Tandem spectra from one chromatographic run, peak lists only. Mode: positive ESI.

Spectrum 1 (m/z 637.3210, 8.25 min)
- dominant (> 60 %): 581.2568
- major (25–60 %): 637.3204 / 393.0964 / 582.2606 / 525.1924
- minor (5–25 %): 337.0326 / 526.1944 / 583.2630 / 394.1000 / 147.1199

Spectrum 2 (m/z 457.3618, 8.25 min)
- dominant (> 60 %): 457.3608
- major (25–60 %): 199.0289
- minor (5–25 %): 169.0166 / 151.0062 / 197.0177 / 127.0414 / 149.0637 / 171.0344 / 455.3513 / 421.3538

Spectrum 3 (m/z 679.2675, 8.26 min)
- dominant (> 60 %): 365.1459 / 581.2584
- major (25–60 %): 637.3188 / 337.1132
- minor (5–25 %): 366.1490 / 638.3237 / 582.2610 / 525.1936 / 393.0968 / 338.1184

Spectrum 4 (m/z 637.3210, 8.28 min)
- dominant (> 60 %): 581.2552
- major (25–60 %): 393.0963 / 637.3190 / 525.1931 / 582.2601 / 337.0319
- minor (5–25 %): 526.1963 / 147.1197 / 469.1290 / 583.2598

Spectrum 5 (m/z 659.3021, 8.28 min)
- dominant (> 60 %): 659.3030
- minor (5–25 %): 657.4679
- trace (≤ 5 %): 136.0662 / 639.3209 / 601.3178

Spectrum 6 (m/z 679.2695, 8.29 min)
- dominant (> 60 %): 365.1452
- major (25–60 %): 337.1131 / 581.2565
- minor (5–25 %): 637.3213 / 366.1494 / 338.1168 / 582.2555 / 393.0977
- trace (≤ 5 %): 638.3212 / 337.0311

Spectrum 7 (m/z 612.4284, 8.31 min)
- dominant (> 60 %): 612.4289
- trace (≤ 5 %): 315.1045 / 180.9940 / 269.1413 / 609.4191 / 610.3683 / 543.2463 / 155.0715 / 561.2611 / 393.3611

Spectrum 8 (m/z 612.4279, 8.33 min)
- dominant (> 60 %): 612.4276
- trace (≤ 5 %): 269.1446 / 609.3365 / 610.3503 / 609.4184 / 315.1024 / 265.1319 / 175.1403 / 259.0410 / 609.9167

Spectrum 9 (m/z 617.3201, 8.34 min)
- dominant (> 60 %): 617.3200
- major (25–60 %): 540.0182 / 315.1066
- minor (5–25 %): 269.1422 / 613.9354 / 179.0723 / 477.9981 / 389.1782 / 558.0266 / 561.2577

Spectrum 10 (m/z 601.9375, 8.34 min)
- dominant (> 60 %): 315.1043
- major (25–60 %): 545.2616 / 527.2511 / 259.0412 / 499.2537 / 179.0725 / 471.1870
- minor (5–25 %): 316.1084 / 546.2645 / 443.1909

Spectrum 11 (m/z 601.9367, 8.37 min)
- dominant (> 60 %): 315.1037
- major (25–60 %): 545.2610 / 259.0404 / 527.2495 / 499.2515 / 365.1420 / 179.0726
- minor (5–25 %): 471.1871 / 117.0926 / 447.3055

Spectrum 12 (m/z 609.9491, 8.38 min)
- dominant (> 60 %): 117.0927 / 607.4255 / 175.1355 / 505.3463 / 563.3859 / 447.3068 / 331.2167 / 180.9928 / 389.2656
- major (25–60 %): 337.1120

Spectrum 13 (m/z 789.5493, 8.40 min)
- dominant (> 60 %): 789.5501
- minor (5–25 %): 551.3315
- trace (≤ 5 %): 309.2856 / 337.1107 / 445.2406 / 310.2872 / 338.1148 / 787.5054 / 475.3187 / 552.3447

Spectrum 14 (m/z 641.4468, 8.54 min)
- dominant (> 60 %): 641.4471
- minor (5–25 %): 325.2075 / 337.1132
- trace (≤ 5 %): 639.3957 / 117.0921 / 638.4461 / 326.2095 / 639.4587 / 338.1136 / 639.9028

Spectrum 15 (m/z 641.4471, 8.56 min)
- dominant (> 60 %): 641.4467
- minor (5–25 %): 325.2068
- trace (≤ 5 %): 337.1111 / 447.3011 / 639.4185 / 297.2859 / 338.1147 / 505.3336 / 639.8907 / 638.4402

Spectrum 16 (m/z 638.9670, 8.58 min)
- dominant (> 60 %): 325.2065 / 337.1116
- major (25–60 %): 309.2857
- minor (5–25 %): 338.1140 / 326.2106 / 389.2644 / 447.3030 / 175.1374 / 563.3909 / 621.4298

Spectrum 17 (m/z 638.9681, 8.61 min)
- dominant (> 60 %): 325.2047
- major (25–60 %): 337.1146
- minor (5–25 %): 117.0929 / 338.1154 / 447.3007 / 505.3460 / 621.4279 / 637.4326 / 563.3854 / 326.2112

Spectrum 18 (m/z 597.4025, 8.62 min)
- dominant (> 60 %): 597.4007
- minor (5–25 %): 595.3732 / 574.4119 / 337.1108
- trace (≤ 5 %): 365.1428

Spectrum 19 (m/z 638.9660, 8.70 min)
- dominant (> 60 %): 325.2053 / 337.1117
- minor (5–25 %): 115.0769 / 326.2087 / 635.4396 / 637.3566 / 635.4943 / 157.1045 / 389.2532 / 637.3956

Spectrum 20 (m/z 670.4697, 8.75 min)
- dominant (> 60 %): 670.4674
- trace (≤ 5 %): 365.1412 / 447.3045 / 667.4140 / 667.5269 / 389.2591 / 325.2083 / 621.4327 / 175.1357 / 117.0919

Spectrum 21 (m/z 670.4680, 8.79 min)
- dominant (> 60 %): 670.4684
- trace (≤ 5 %): 407.2114 / 505.3472 / 365.1460 / 667.4166 / 117.0923 / 447.3035 / 389.2621 / 366.1463 / 175.1369

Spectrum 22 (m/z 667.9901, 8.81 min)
- dominant (> 60 %): 365.1439 / 325.2100 / 447.3027 / 117.0928 / 407.2128
- major (25–60 %): 621.4242 / 505.3409 / 389.2619 / 563.3837 / 233.1787

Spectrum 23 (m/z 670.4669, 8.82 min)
- dominant (> 60 %): 670.4676
- trace (≤ 5 %): 407.2128 / 365.1434 / 667.4191 / 447.3023 / 389.2625 / 617.3237 / 117.0924 / 325.2043 / 621.4204

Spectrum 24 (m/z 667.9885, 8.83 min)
- dominant (> 60 %): 365.1431 / 325.2058 / 117.0938 / 175.1369
- major (25–60 %): 389.2618 / 115.0771 / 447.3039 / 233.1778 / 505.3464 / 621.4261

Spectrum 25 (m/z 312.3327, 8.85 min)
- dominant (> 60 %): 312.3330
- major (25–60 %): 149.0619
- minor (5–25 %): 105.0354 / 88.0770
- trace (≤ 5 %): 310.3125

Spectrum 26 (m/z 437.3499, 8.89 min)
- dominant (> 60 %): 437.3486
- minor (5–25 %): 287.2416 / 149.1005 / 233.1963 / 235.1745 / 189.1676 / 177.1663
- trace (≤ 5 %): 109.1018 / 423.3715 / 135.0819

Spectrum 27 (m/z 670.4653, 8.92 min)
- dominant (> 60 %): 670.4664
- minor (5–25 %): 667.4172 / 365.1450 / 215.0232 / 197.0116
- trace (≤ 5 %): 325.2015 / 667.0891 / 668.4702 / 151.0019 / 326.2047

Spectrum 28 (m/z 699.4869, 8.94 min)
- dominant (> 60 %): 699.4874
- trace (≤ 5 %): 175.1344 / 117.0928 / 389.2575 / 505.3497 / 459.3255 / 311.2997 / 697.4633 / 133.0899 / 563.3859

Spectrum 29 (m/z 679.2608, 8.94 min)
- dominant (> 60 %): 365.1413
- major (25–60 %): 337.1105
- minor (5–25 %): 366.1458 / 338.1170 / 117.0928
- trace (≤ 5 %): 175.1344

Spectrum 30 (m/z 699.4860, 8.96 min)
- dominant (> 60 %): 699.4874
- trace (≤ 5 %): 447.3011 / 505.3431 / 117.0921 / 175.1362 / 389.2597 / 621.4302 / 186.1263 / 157.1058 / 563.3821

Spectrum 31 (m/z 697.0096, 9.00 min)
- dominant (> 60 %): 117.0927 / 505.3398 / 447.3021 / 695.4819 / 157.1050
- major (25–60 %): 175.1374 / 389.2575 / 233.1800 / 186.1266 / 506.3490

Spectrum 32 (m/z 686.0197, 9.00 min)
- dominant (> 60 %): 117.0924 / 389.2583 / 447.2997 / 175.1361 / 505.3442
- major (25–60 %): 563.3848 / 115.0764 / 313.2047 / 157.1056 / 679.4721

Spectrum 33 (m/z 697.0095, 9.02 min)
- dominant (> 60 %): 447.3022 / 117.0914 / 505.3431 / 384.3328 / 389.2616 / 621.4224
- major (25–60 %): 563.3839 / 157.1269 / 175.1363 / 401.3610

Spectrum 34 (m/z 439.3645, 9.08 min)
- dominant (> 60 %): 439.3644
- minor (5–25 %): 287.2394 / 301.2181 / 233.1904
- trace (≤ 5 %): 233.1556 / 121.1012 / 205.1610 / 191.1807 / 161.1336 / 437.3392

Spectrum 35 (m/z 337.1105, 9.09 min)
- dominant (> 60 %): 337.1117
- minor (5–25 %): 298.3161 / 72.1637

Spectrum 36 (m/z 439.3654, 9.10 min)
- dominant (> 60 %): 439.3650
- minor (5–25 %): 287.2448 / 137.1337 / 259.2132

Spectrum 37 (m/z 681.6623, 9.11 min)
- dominant (> 60 %): 365.1427
- major (25–60 %): 337.1109
- minor (5–25 %): 366.1463 / 381.3899 / 338.1123 / 645.6367 / 646.6408 / 382.3943

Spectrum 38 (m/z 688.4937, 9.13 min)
- dominant (> 60 %): 684.9662 / 685.4650
- major (25–60 %): 115.0767 / 387.2415
- minor (5–25 %): 447.3015 / 685.9687 / 445.2852 / 561.3707 / 389.2561 / 157.1064

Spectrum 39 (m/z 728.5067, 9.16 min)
- dominant (> 60 %): 728.5073
- minor (5–25 %): 725.8394 / 725.5034 / 726.1738
- trace (≤ 5 %): 726.5084 / 724.9739 / 726.8392 / 175.1348 / 563.3828 / 389.2556

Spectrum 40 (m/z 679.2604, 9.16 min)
- dominant (> 60 %): 365.1426
- major (25–60 %): 337.1104
- minor (5–25 %): 366.1440 / 338.1143 / 381.3905 / 645.6368
- trace (≤ 5 %): 677.4431

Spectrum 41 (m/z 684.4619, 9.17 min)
- dominant (> 60 %): 684.4637
- minor (5–25 %): 381.3925 / 680.9484 / 646.6414 / 645.6370 / 681.4540 / 115.0766
- trace (≤ 5 %): 365.1424 / 367.1501 / 661.4629

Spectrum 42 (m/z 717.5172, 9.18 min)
- dominant (> 60 %): 117.0919 / 505.3421 / 447.3011 / 389.2567 / 175.1362 / 563.3845
- major (25–60 %): 679.4711 / 621.4252 / 313.2054 / 157.1053

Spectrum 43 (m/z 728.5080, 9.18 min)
- dominant (> 60 %): 728.5068
- minor (5–25 %): 725.8406 / 725.5042
- trace (≤ 5 %): 726.1769 / 505.3409 / 726.4998 / 447.3022 / 389.2551 / 724.9728 / 117.0929

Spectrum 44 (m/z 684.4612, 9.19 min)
- dominant (> 60 %): 684.4610
- minor (5–25 %): 645.6384 / 381.3884 / 680.9468 / 646.6462 / 382.3968 / 681.4465 / 365.1404 / 366.1519 / 661.9626

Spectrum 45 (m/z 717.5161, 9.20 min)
- dominant (> 60 %): 447.3008 / 389.2573 / 505.3427 / 563.3844 / 117.0915 / 621.4289
- major (25–60 %): 175.1356 / 679.4709 / 331.2158 / 233.1787

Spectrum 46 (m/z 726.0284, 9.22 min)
- dominant (> 60 %): 337.1106
- major (25–60 %): 723.4058 / 117.0915 / 447.3005 / 175.1355 / 505.3452 / 186.1276 / 389.2562 / 563.3842 / 621.4271

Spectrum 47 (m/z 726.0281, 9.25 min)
- dominant (> 60 %): 337.1084 / 563.3885 / 505.3421 / 723.4095 / 389.2566 / 621.4294 / 679.4672 / 117.0929 / 447.3015
- major (25–60 %): 503.3234

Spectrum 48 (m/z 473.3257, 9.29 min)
- dominant (> 60 %): 361.1988
- major (25–60 %): 305.1350 / 362.2024
- minor (5–25 %): 417.2604 / 249.0718 / 363.1788 / 306.1359
- trace (≤ 5 %): 418.2652 / 307.1121

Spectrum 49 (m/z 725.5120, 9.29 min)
- dominant (> 60 %): 725.5031 / 723.4018
- minor (5–25 %): 667.3365 / 389.2571 / 505.3437 / 337.1072 / 175.1349 / 445.2877 / 117.0928 / 447.2909

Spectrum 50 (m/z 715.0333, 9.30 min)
- dominant (> 60 %): 713.4829
- major (25–60 %): 115.0770
- minor (5–25 %): 117.0923 / 447.2983 / 389.2549 / 563.3856 / 387.2402 / 505.3421 / 175.1362 / 621.4297

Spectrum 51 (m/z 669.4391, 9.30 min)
- dominant (> 60 %): 669.4398
- minor (5–25 %): 667.4074 / 365.1432 / 366.1447 / 646.4224 / 647.4406
- trace (≤ 5 %): 325.2041 / 101.0597 / 646.9437

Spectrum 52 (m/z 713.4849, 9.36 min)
- dominant (> 60 %): 713.4820
- minor (5–25 %): 175.1355 / 108.0866 / 157.1264 / 563.3856 / 389.2550 / 447.3003 / 679.4714 / 711.4284
- trace (≤ 5 %): 117.0921

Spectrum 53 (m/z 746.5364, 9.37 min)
- dominant (> 60 %): 447.2999 / 117.0920 / 505.3404 / 389.2565 / 563.3839 / 621.4265
- major (25–60 %): 175.1350 / 737.5129 / 679.4706 / 233.1783

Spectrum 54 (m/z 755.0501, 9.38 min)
- dominant (> 60 %): 447.3011 / 563.3793 / 389.2572 / 117.0932 / 505.3416 / 679.4719 / 175.1362 / 186.1261
- major (25–60 %): 621.4283 / 157.1075

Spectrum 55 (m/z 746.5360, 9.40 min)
- dominant (> 60 %): 447.2998 / 505.3420 / 389.2564 / 117.0921 / 563.3861 / 175.1352 / 621.4254
- major (25–60 %): 679.4681 / 737.5112 / 115.0763

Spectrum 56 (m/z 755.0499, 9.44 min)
- dominant (> 60 %): 447.3022 / 563.3820 / 117.0921 / 186.1269 / 115.0763 / 505.3409 / 621.4247
- major (25–60 %): 389.2548 / 679.4653 / 737.5141

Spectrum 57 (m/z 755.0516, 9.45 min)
- dominant (> 60 %): 621.4235 / 447.3006 / 505.3409 / 117.0925 / 115.0769 / 389.2580 / 679.4694 / 563.3873 / 737.5157
- major (25–60 %): 186.1283

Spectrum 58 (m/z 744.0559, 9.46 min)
- dominant (> 60 %): 742.5052 / 505.3408 / 447.3006 / 117.0922 / 389.2572 / 115.0769
- major (25–60 %): 621.4296 / 563.3843 / 175.1357 / 679.4673

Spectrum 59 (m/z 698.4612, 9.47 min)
- dominant (> 60 %): 698.4585
- minor (5–25 %): 384.3262 / 117.0916 / 101.0609 / 337.1051 / 175.1329 / 675.9612 / 665.6098 / 115.0715

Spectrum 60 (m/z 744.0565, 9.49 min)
- dominant (> 60 %): 742.5020
- minor (5–25 %): 447.3001 / 505.3405 / 389.2571 / 115.0760 / 621.4283 / 679.4691 / 117.0918 / 563.3840 / 175.1366

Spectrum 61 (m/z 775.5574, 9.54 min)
- dominant (> 60 %): 447.2964 / 389.2556 / 175.1354 / 117.0909 / 505.3409 / 621.4246 / 563.3854 / 679.4682
- major (25–60 %): 186.1258 / 157.1068

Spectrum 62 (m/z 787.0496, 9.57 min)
- dominant (> 60 %): 787.0486
- minor (5–25 %): 785.5377
- trace (≤ 5 %): 505.3377 / 621.4257 / 679.4675 / 447.2948 / 563.3867 / 186.1247 / 175.1338 / 389.2523

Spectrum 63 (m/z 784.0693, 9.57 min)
- dominant (> 60 %): 505.3396 / 117.0934 / 563.3841 / 447.3005 / 389.2573 / 621.4297
- major (25–60 %): 215.1509 / 175.1363 / 564.3860 / 186.1248

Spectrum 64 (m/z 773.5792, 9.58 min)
- dominant (> 60 %): 447.2988 / 389.2569 / 505.3407 / 117.0917 / 563.3846 / 621.4257 / 679.4677
- major (25–60 %): 175.1353 / 737.5114 / 233.1783

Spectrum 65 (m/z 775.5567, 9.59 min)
- dominant (> 60 %): 447.2988 / 117.0916 / 389.2569 / 505.3416 / 563.3832 / 621.4240 / 175.1351
- major (25–60 %): 679.4700 / 115.0765 / 737.5135

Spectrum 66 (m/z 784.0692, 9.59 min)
- dominant (> 60 %): 447.3001 / 505.3398 / 186.1267 / 389.2577 / 737.5101 / 679.4724 / 563.3841
- major (25–60 %): 117.0913 / 725.8380 / 621.4243

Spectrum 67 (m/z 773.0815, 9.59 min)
- dominant (> 60 %): 447.3003 / 505.3425 / 389.2561 / 563.3843 / 621.4267 / 117.0911
- major (25–60 %): 175.1346 / 679.4695 / 737.5089 / 186.1278

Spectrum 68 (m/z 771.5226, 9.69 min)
- dominant (> 60 %): 771.5242
- minor (5–25 %): 117.0919 / 447.2997 / 175.1355 / 389.2553 / 115.0763 / 505.3416 / 563.3837 / 679.4714 / 621.4289

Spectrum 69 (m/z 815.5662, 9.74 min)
- dominant (> 60 %): 815.5690
- trace (≤ 5 %): 505.3443 / 679.4699 / 389.2550 / 563.3809 / 447.2947 / 337.1071 / 117.0934 / 621.4316 / 175.1352

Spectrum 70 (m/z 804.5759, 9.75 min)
- dominant (> 60 %): 447.2971 / 117.0916 / 505.3388 / 563.3822 / 389.2551
- major (25–60 %): 621.4246 / 175.1344 / 679.4669 / 186.1256 / 233.1765

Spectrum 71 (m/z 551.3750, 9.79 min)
- dominant (> 60 %): 551.3749
- minor (5–25 %): 174.0746 / 249.0659 / 232.1200
- trace (≤ 5 %): 203.0977 / 282.2765 / 247.0505 / 175.0748 / 365.1538 / 447.3006

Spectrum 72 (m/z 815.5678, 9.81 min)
- dominant (> 60 %): 815.5682
- trace (≤ 5 %): 505.3471 / 447.3013 / 389.2588 / 679.4689 / 621.4246 / 563.3820 / 737.5125 / 175.1351 / 795.5517

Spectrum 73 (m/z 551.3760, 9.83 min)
- dominant (> 60 %): 551.3762
- minor (5–25 %): 174.0738 / 203.0915 / 365.1495 / 232.1163 / 247.0544 / 204.0933
- trace (≤ 5 %): 183.0772 / 175.0779 / 209.0353

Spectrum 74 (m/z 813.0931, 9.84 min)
- dominant (> 60 %): 563.3830 / 117.0926 / 737.5081 / 505.3401 / 679.4683 / 621.4235 / 389.2557
- major (25–60 %): 447.2965 / 175.1349 / 795.5507

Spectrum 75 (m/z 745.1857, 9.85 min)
- dominant (> 60 %): 745.1860
- trace (≤ 5 %): 737.5128 / 621.4180 / 525.8640 / 438.2927 / 337.1101 / 232.1167 / 679.4811 / 505.3404 / 117.0889

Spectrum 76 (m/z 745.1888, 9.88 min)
- dominant (> 60 %): 745.1860
- trace (≤ 5 %): 438.2933 / 563.3765 / 737.5096 / 117.0925 / 505.3371 / 496.3415 / 157.1035 / 380.2513 / 554.3765

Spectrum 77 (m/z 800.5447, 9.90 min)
- dominant (> 60 %): 800.5427 / 745.1818
- major (25–60 %): 744.8471 / 745.5150 / 447.3001 / 389.2552 / 563.3802
- minor (5–25 %): 679.4662 / 175.1342 / 745.8550

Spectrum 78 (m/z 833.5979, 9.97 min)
- dominant (> 60 %): 117.0917 / 447.2985 / 505.3401 / 175.1346 / 389.2554 / 563.3820 / 621.4246 / 679.4654
- major (25–60 %): 233.1766 / 737.5127

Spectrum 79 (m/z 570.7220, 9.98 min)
- dominant (> 60 %): 570.7227
- trace (≤ 5 %): 232.1187 / 174.0716 / 249.0669 / 203.0936 / 261.1357 / 233.1158 / 175.0721 / 251.0583 / 155.0783

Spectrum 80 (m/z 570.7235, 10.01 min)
- dominant (> 60 %): 570.7225
- trace (≤ 5 %): 155.0799 / 174.0719 / 249.0662 / 232.1187 / 203.0958 / 307.1087 / 204.0913 / 175.0699 / 539.2809

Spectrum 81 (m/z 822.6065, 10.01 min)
- dominant (> 60 %): 117.0921 / 175.1347 / 108.0864
- major (25–60 %): 115.0764 / 137.1080 / 233.1782 / 157.1233 / 166.1289
- minor (5–25 %): 99.0808 / 87.0439

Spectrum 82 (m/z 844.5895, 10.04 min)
- dominant (> 60 %): 844.5869
- trace (≤ 5 %): 447.2997 / 505.3390 / 563.3843 / 389.2569 / 679.4588 / 186.1270 / 795.5571 / 117.0922 / 215.1469

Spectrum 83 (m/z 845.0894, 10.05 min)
- dominant (> 60 %): 845.0900
- minor (5–25 %): 843.5832
- trace (≤ 5 %): 186.1265 / 505.3404 / 679.4658 / 389.2539 / 737.5081 / 447.3000 / 621.4211 / 563.3862

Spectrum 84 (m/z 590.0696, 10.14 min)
- dominant (> 60 %): 590.0682
- trace (≤ 5 %): 175.0731 / 174.0738 / 203.0948 / 117.0886 / 447.2990 / 587.5550 / 505.3296 / 155.0773 / 233.1113

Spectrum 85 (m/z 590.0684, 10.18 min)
- dominant (> 60 %): 590.0686
- trace (≤ 5 %): 232.1162 / 174.0723 / 447.2953 / 203.0975 / 233.1149 / 155.0792 / 505.3362 / 563.3825 / 389.2622

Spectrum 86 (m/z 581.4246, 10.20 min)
- dominant (> 60 %): 447.2976 / 389.2537 / 438.2905
- major (25–60 %): 505.3423 / 467.3117 / 409.2715 / 313.2029 / 438.7923 / 380.2517 / 351.2284

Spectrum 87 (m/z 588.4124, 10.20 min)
- dominant (> 60 %): 203.0956 / 174.0738 / 447.3002 / 155.0806 / 232.1128 / 505.3374 / 389.2551
- major (25–60 %): 175.0723 / 563.3831 / 558.0226

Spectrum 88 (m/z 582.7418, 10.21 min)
- dominant (> 60 %): 447.2964 / 409.2720 / 389.2553 / 438.2930 / 380.2488
- major (25–60 %): 505.3409 / 496.3368 / 563.3802 / 117.0911 / 438.7934

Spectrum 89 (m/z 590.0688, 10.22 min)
- dominant (> 60 %): 590.0691
- trace (≤ 5 %): 174.0746 / 505.3365 / 175.0714 / 232.1174 / 249.0644 / 447.3032 / 563.3727 / 203.0944 / 389.2542

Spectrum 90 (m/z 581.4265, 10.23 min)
- dominant (> 60 %): 409.2706 / 447.2997 / 438.2918 / 389.2551
- major (25–60 %): 505.3410 / 467.3105 / 380.2500 / 563.3810 / 313.2012 / 409.7743

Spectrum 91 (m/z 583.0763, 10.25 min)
- dominant (> 60 %): 447.2976 / 389.2542 / 409.2719 / 438.2920 / 380.2502
- major (25–60 %): 505.3382 / 467.3125 / 351.2277 / 496.3355 / 438.7927

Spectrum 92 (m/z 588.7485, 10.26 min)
- dominant (> 60 %): 203.0960 / 174.0746
- major (25–60 %): 232.1176 / 155.0783 / 204.0913 / 389.2533 / 447.2949 / 563.3836 / 261.1388 / 117.0918

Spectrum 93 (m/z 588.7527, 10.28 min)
- dominant (> 60 %): 232.1184 / 174.0739
- major (25–60 %): 203.0962 / 558.0272 / 117.0926 / 261.1403 / 233.1131 / 563.3818 / 438.2939 / 175.1344

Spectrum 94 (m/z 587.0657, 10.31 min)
- dominant (> 60 %): 117.0918 / 174.0733 / 203.0951 / 558.0181
- major (25–60 %): 175.1324 / 87.0429 / 261.1372 / 115.0752 / 447.2976 / 99.0819

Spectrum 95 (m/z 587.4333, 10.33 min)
- dominant (> 60 %): 175.1352 / 117.0905 / 115.0752 / 174.0725 / 558.0237 / 233.1803 / 87.0453
- major (25–60 %): 157.1232 / 108.0863 / 232.1178

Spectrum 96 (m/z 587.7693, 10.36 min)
- dominant (> 60 %): 117.0916
- major (25–60 %): 87.0449 / 115.0751 / 157.1237 / 175.1335 / 99.0803 / 203.0903 / 558.0187
- minor (5–25 %): 108.0837 / 59.0512

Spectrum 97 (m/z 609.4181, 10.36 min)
- dominant (> 60 %): 609.4177
- trace (≤ 5 %): 174.0716 / 447.2973 / 505.3394 / 203.0948 / 389.2524 / 249.0685 / 496.3311 / 438.2917 / 204.0934

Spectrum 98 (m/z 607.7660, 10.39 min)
- dominant (> 60 %): 447.2985 / 389.2529 / 174.0729 / 232.1163 / 203.0957 / 261.1360 / 117.0920
- major (25–60 %): 563.3777 / 505.3393 / 351.2278

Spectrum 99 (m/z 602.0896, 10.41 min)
- dominant (> 60 %): 447.2983 / 389.2534 / 409.2734 / 467.3127 / 438.2917 / 380.2505 / 505.3405
- major (25–60 %): 117.0907 / 438.7914 / 496.3351

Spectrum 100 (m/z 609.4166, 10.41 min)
- dominant (> 60 %): 609.4163
- trace (≤ 5 %): 447.2948 / 203.0957 / 174.0730 / 505.3422 / 563.3814 / 175.0739 / 389.2485 / 232.1172 / 380.2466

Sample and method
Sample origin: Homo sapiens
MS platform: maXis
Preparation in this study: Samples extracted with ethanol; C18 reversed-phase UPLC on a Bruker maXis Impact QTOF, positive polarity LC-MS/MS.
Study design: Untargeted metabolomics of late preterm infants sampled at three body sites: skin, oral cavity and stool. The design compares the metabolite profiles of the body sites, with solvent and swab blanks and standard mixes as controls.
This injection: material: skin swab; method: C18 RP-UPLC maXis Impact positive mode; clinical group: healthy late preterm infant
Keywords: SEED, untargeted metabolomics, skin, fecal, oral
